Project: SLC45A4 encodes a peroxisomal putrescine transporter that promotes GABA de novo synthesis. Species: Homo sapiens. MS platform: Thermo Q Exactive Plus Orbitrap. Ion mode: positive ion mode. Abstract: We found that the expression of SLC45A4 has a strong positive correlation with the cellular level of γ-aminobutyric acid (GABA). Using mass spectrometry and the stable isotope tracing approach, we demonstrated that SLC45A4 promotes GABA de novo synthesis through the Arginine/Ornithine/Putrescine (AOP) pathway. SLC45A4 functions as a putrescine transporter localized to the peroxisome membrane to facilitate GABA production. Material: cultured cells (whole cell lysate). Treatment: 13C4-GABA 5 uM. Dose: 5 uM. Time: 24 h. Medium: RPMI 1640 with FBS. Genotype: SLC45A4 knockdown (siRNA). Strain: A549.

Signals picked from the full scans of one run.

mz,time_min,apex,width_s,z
155.163,12.78,6.0e5,20,1
142.938,13.36,2.8e5,28,-
164.930,13.66,6.5e5,390,-
344.984,15.60,2.9e5,116,1
262.981,15.62,8.3e5,146,-
146.165,15.74,1.5e6,24,1
122.081,16.07,6.2e5,160,-
186.995,17.82,3.3e5,234,-
250.949,17.96,2.8e5,78,-
115.123,18.57,5.5e5,51,-
111.092,18.60,5.6e5,52,-
406.279,18.69,9.5e5,83,1
130.159,19.39,7.2e5,79,1
102.128,20.55,5.5e5,71,-
88.113,21.14,6.7e5,47,-
